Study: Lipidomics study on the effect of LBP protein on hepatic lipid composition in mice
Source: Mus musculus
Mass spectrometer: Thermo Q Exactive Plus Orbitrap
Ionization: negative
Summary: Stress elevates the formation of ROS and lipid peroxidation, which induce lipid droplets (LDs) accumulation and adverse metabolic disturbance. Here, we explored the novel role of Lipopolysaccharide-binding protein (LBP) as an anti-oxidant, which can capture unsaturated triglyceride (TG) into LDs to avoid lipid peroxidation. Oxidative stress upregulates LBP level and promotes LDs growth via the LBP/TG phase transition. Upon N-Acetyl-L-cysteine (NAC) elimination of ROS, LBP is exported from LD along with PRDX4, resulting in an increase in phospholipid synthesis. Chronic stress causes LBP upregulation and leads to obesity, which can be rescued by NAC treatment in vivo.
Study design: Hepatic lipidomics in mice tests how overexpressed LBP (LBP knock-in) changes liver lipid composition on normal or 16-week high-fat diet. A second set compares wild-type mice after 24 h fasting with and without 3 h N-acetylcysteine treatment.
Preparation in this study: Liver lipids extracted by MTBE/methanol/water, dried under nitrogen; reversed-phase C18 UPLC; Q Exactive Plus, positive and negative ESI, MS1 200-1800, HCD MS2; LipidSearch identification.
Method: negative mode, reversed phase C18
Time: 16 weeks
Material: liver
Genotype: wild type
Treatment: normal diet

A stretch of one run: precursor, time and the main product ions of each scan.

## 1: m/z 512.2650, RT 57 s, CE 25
512.265(999),128.074(6),128.062(11)

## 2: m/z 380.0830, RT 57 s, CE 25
380.083(999),222.068(442),221.065(187),180.058(310),179.054(334),162.047(605),161.043(542),113.023(239),101.022(363),89.023(199)

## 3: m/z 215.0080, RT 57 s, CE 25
215.008(999),179.054(16),113.023(20),110.925(13),101.023(31),89.023(36)

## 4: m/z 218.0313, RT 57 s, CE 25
218.034(46),174.094(17),146.080(469),129.866(16),128.034(15),127.869(11),89.023(12),88.039(999)

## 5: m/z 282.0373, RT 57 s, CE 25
282.037(135),246.067(45),244.064(999),222.069(66),214.046(37),201.058(133),150.040(471),112.022(105),111.018(145),110.023(29)

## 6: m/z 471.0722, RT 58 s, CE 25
305.026(202),221.065(266),179.054(124),161.044(366),143.033(59),129.037(80),128.958(999),128.033(133),113.023(73),101.023(135)

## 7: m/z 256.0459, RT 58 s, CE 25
227.919(52),220.081(132),196.023(204),168.028(220),142.049(43),124.006(122),119.033(999),101.023(532),100.039(231),89.023(196)

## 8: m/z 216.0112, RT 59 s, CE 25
216.011(999),180.057(40),173.091(32),144.037(16),144.008(21),120.036(26),114.026(34),102.026(28),90.026(44),89.023(53)

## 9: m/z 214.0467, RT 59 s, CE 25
214.047(999),171.005(12),152.994(146),146.064(6),140.010(411),88.039(13),78.957(94)

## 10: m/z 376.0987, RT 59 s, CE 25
376.098(965),340.123(679),261.098(383),231.984(573),210.861(361),198.122(326),176.104(338),155.017(344),124.005(999),114.989(313)

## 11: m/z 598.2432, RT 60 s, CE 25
514.281(999),267.071(13)

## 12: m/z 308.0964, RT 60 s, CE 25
218.053(12),180.064(13),145.060(13),145.029(11),128.033(999),124.005(48),113.022(12),89.023(19),87.007(49)

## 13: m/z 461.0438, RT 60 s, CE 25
377.085(227),294.997(195),267.072(49),221.064(103),179.054(65),161.043(145),118.929(999),118.049(153),92.926(67),89.023(101)

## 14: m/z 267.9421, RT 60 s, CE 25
236.754(36),177.176(34),139.982(39),136.034(820),135.029(999)

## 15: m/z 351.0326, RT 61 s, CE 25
305.046(20),283.066(106),267.072(999),151.024(30),135.029(101),130.049(12),112.984(12)

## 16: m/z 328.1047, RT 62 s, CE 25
268.076(28),244.064(22),179.054(51),161.044(24),148.042(999),124.006(61),119.033(75),113.023(58),101.022(69),89.023(141)

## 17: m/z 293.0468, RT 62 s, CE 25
243.082(61),236.104(109),221.154(84),181.049(55),173.056(45),173.001(57),157.010(269),124.005(184),112.984(999),89.023(278)

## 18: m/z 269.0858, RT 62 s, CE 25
179.055(17),119.033(16),113.023(16),101.022(20),89.023(999)

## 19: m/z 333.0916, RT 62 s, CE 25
243.060(339),200.055(55),152.034(10),112.984(24),111.018(10),110.023(27),89.023(999)

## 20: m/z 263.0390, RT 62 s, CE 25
173.007(173),151.024(320),147.066(64),142.997(286),135.029(64),113.023(55),112.986(142),101.023(95),99.007(63),89.023(999)

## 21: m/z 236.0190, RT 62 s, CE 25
236.019(50),168.026(10),164.070(12),124.005(999),116.034(38),89.023(40),88.039(38),79.956(12)

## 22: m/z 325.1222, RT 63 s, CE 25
267.071(999),157.034(60),157.010(594),151.024(154),145.060(939),127.050(60),112.984(64),104.952(73),104.033(65),89.023(805)

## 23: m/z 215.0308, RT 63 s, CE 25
103.039(675),89.023(999)

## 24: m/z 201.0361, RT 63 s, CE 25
201.036(108),89.023(999)

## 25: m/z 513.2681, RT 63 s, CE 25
513.268(999),429.121(14),135.029(34),124.005(7)

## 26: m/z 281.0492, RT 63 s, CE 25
243.060(112),221.065(889),151.024(72),128.958(104),124.006(87),119.033(106),113.023(158),112.984(999),101.023(334),89.023(333)

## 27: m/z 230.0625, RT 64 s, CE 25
230.063(208),186.037(55),146.063(17),118.049(999),89.023(342)

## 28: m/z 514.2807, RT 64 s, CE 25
514.281(999),128.567(11)

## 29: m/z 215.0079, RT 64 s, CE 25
215.008(999),103.038(10),89.023(9)

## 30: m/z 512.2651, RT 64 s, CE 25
512.265(999),191.992(9),128.074(5),128.063(10),124.006(7)

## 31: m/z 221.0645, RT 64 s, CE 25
221.064(999),145.060(76),131.033(168),113.022(268),101.023(978),99.007(101),89.023(100),87.007(89),85.028(301),83.012(107)

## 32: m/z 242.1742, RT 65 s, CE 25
242.174(999),225.148(140),181.158(58),171.005(71),168.041(689),152.994(227),130.049(71),89.023(124),88.039(51),78.957(216)

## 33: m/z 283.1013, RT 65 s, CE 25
265.178(26),215.008(13),163.059(17),151.045(16),151.024(999),146.981(18),113.023(21),112.984(68),103.038(416),89.023(51)

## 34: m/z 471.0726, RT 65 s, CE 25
305.025(252),255.231(69),221.065(214),179.054(125),161.044(343),128.958(999),113.023(111),101.022(85),97.064(82),89.023(70)

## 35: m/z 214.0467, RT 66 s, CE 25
214.047(999),197.116(19),152.994(140),146.064(42),146.044(15),140.010(405),130.085(42),130.060(28),88.039(58),78.957(94)

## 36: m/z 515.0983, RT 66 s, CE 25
172.983(535),128.829(306),89.023(999)

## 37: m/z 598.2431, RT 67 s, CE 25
552.228(33),535.830(22),514.370(42),514.281(999),509.744(22),267.071(28)

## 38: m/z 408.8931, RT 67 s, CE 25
289.052(82),240.972(42),221.065(63),172.984(185),157.034(47),157.010(999),141.015(64),112.984(185),110.925(43),89.023(540)

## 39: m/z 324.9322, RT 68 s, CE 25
307.187(36),267.072(201),172.984(74),157.033(43),157.010(909),151.024(36),145.060(402),112.984(98),104.033(38),89.023(999)

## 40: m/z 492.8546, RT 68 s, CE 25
433.125(59),408.281(499),284.020(60),267.072(98),240.972(74),172.984(227),157.010(999),130.939(68),112.984(241),89.023(384)

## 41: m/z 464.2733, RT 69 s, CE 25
340.701(59),296.012(62),228.827(84),89.023(999)

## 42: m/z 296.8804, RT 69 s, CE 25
213.047(45),197.153(48),145.060(88),128.958(999),117.054(110),89.022(55),75.060(34)

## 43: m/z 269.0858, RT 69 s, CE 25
179.054(15),119.033(25),113.022(14),101.023(17),89.023(999)

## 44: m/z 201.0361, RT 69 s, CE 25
201.036(107),89.023(999)

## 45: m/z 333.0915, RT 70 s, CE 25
243.060(310),200.055(51),164.952(13),152.033(11),112.984(58),111.018(11),110.023(24),89.023(999)

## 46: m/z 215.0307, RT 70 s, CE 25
215.125(6),215.056(8),215.047(8),215.008(999),214.969(5),214.959(6)

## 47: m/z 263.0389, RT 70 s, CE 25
235.012(48),233.084(62),173.007(146),151.024(268),147.066(170),142.997(206),135.029(147),112.986(110),101.023(65),89.023(999)

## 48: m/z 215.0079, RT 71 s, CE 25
215.127(6),215.056(8),215.047(6),215.008(999),214.969(6),214.960(6)

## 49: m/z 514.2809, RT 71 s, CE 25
514.280(999),128.566(11)

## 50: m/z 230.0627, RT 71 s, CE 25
230.063(210),186.037(48),185.960(35),146.064(32),118.049(999),99.924(15),89.023(319)

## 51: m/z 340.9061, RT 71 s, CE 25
267.071(131),221.065(249),179.054(122),172.984(290),161.044(277),143.033(100),113.023(267),101.023(399),97.028(191),89.023(999)

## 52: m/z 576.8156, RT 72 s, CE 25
358.926(82),324.933(88),240.972(191),230.198(129),196.945(81),172.984(455),157.010(999),128.958(113),112.984(463),89.023(369)

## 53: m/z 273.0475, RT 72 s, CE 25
273.046(27),244.299(18),185.882(18),166.166(19),145.060(999),144.885(22),127.049(85),104.952(68),89.023(134)

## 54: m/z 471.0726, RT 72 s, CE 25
305.026(217),255.232(116),221.065(280),218.980(215),161.044(317),159.064(115),128.958(999),110.920(115),97.064(173),89.023(303)

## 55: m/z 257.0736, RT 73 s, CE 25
257.077(142),239.162(41),213.148(51),195.137(46),172.984(54),145.060(999),129.054(62),127.049(55),125.045(34),89.023(483)

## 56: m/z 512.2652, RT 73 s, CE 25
512.265(999),156.812(10),128.063(10),102.983(9)

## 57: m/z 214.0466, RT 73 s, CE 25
214.046(999),153.128(18),152.994(144),146.064(50),146.044(18),140.010(430),130.085(26),130.061(40),88.039(72),78.957(65)

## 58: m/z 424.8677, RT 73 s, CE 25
305.027(94),267.073(111),257.075(82),221.064(160),172.984(882),161.044(115),145.060(124),128.958(224),101.023(89),89.023(999)

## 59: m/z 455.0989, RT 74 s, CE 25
371.207(408),286.866(197),218.980(999),203.017(337),201.038(262),118.929(365),112.984(824),105.018(202),89.023(305)

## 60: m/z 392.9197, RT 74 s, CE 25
306.999(61),301.838(48),265.146(96),251.281(48),226.976(106),226.954(70),157.010(999),112.984(172),89.023(309)

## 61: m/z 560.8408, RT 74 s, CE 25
433.143(133),301.547(160),157.010(999),126.253(132),112.984(201),109.493(107)

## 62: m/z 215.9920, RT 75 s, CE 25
215.992(999),172.002(5),148.042(10),144.007(21),132.011(8),104.034(74),89.023(24)

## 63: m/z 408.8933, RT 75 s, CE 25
240.972(53),172.985(232),157.010(999),144.918(41),112.984(189),89.023(491),82.951(50)

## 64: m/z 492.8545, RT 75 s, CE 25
408.280(817),358.919(97),296.368(110),229.218(172),172.984(269),157.010(999),112.984(217),110.937(153),89.023(412)

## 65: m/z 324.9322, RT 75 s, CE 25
307.187(51),267.072(77),230.018(49),188.850(35),172.984(93),157.010(797),145.060(231),112.983(76),103.920(35),89.023(999)

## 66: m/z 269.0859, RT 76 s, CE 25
179.055(14),119.033(22),113.023(15),101.023(16),89.023(999)

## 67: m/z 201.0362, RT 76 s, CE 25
201.036(111),89.023(999)

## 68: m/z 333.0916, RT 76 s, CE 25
265.147(33),243.060(304),200.054(49),164.952(11),153.029(14),112.984(59),111.018(13),110.023(21),89.023(999)

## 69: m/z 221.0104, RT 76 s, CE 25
221.010(999),177.033(16),148.989(175),145.060(38),131.033(29),113.023(43),101.023(162),99.006(16),89.023(24),85.028(52)

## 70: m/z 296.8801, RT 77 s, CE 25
279.195(61),213.049(60),145.060(152),128.958(999)

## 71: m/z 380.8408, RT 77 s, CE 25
213.048(138),145.060(210),128.958(999)

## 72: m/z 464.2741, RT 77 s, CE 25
363.282(58),110.918(54),89.023(999),82.111(51)

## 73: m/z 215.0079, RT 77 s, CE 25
215.125(6),215.008(999),214.958(9)

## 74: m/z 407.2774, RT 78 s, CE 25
407.277(999),351.232(8),102.956(8),101.817(11)

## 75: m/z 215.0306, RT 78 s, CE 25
215.126(8),215.057(9),215.047(7),215.008(999),214.969(5)

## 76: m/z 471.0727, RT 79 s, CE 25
255.231(215),221.065(285),218.980(774),218.875(181),174.955(193),161.044(360),128.958(999),113.023(155),97.064(252),89.023(241)

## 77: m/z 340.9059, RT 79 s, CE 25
297.240(128),267.072(105),221.064(148),172.984(260),161.044(186),143.034(80),113.022(179),101.023(256),97.028(142),89.023(999)

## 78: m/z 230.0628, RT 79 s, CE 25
230.063(207),192.944(15),186.036(50),185.961(84),146.064(32),146.044(27),118.049(999),110.919(20),99.924(40),89.023(301)

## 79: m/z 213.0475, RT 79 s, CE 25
197.990(39),195.100(14),169.121(55),169.085(39),151.111(18),145.060(999),128.958(91),128.034(22),127.050(72),125.034(12)

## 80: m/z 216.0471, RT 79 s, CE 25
216.048(238),216.043(126),172.002(81),148.042(90),144.007(395),132.011(147),104.034(999),89.023(415)

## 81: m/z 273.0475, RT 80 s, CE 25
273.044(30),158.995(19),145.060(999),144.958(18),128.033(23),127.049(64),120.925(18),104.952(55),102.955(18),89.023(109)

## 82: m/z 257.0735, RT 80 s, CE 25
239.164(28),188.947(19),172.984(47),145.060(999),144.958(24),127.049(44),126.904(19),125.034(20),104.952(23),89.023(440)

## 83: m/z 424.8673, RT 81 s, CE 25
267.073(105),257.076(92),221.064(333),204.848(95),188.947(221),172.984(864),161.044(138),145.060(113),128.958(169),89.023(999)

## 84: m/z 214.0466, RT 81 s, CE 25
214.046(999),197.012(17),152.994(153),146.064(88),146.044(23),145.062(18),140.010(449),130.060(36),88.039(86),78.957(79)

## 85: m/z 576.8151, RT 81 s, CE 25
172.984(433),157.010(999),128.958(172),112.984(313),106.052(123),89.023(310)

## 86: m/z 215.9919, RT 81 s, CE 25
215.992(999),148.042(7),144.007(23),132.011(9),104.034(67),89.023(28)

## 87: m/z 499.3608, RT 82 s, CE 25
263.006(219),261.132(548),255.232(999),243.122(409),218.982(158),187.096(455),162.955(153),157.011(88),125.095(894),89.023(264)

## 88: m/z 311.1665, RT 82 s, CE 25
311.166(999),293.210(107),243.061(15),174.954(63),158.978(29),157.009(17),119.032(15),101.023(16),90.026(28),89.023(107)

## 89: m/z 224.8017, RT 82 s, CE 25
224.801(999),181.159(16),179.055(11),157.010(53),131.011(48),126.903(54),113.023(10),112.984(58),96.958(24),89.023(86)

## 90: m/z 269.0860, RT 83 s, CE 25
179.054(15),119.033(22),113.023(13),101.022(12),89.023(999)

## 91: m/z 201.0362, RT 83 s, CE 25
201.036(103),89.023(999)

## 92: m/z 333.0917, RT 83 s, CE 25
265.145(18),243.060(323),228.254(11),200.055(55),164.926(24),112.984(67),110.921(11),110.023(26),89.023(999)

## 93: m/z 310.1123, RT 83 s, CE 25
246.055(16),226.010(45),148.099(19),119.033(140),101.023(113),100.039(57),89.023(999)

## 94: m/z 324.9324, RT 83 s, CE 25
287.178(38),267.072(101),172.983(78),157.010(776),145.060(200),125.912(37),112.984(72),89.023(999)

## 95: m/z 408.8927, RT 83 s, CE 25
325.915(80),172.984(225),157.010(999),112.984(238),89.023(468)

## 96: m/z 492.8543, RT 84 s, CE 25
460.054(146),408.277(238),172.984(153),157.010(999),112.984(209),89.023(445)

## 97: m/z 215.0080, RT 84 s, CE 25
215.126(7),215.057(7),215.047(6),215.008(999),214.960(5)

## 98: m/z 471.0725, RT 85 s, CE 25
341.107(144),305.023(187),255.230(218),221.064(337),218.980(879),179.053(149),161.043(396),128.958(999),97.064(162),89.022(293)

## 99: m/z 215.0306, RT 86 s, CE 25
215.125(8),215.056(6),215.047(8),215.008(999),214.958(6)

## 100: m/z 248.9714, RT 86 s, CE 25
248.971(999),205.082(14),203.011(11),180.911(30),164.925(19),151.024(42),142.992(16),136.931(10),118.906(10),112.984(99)
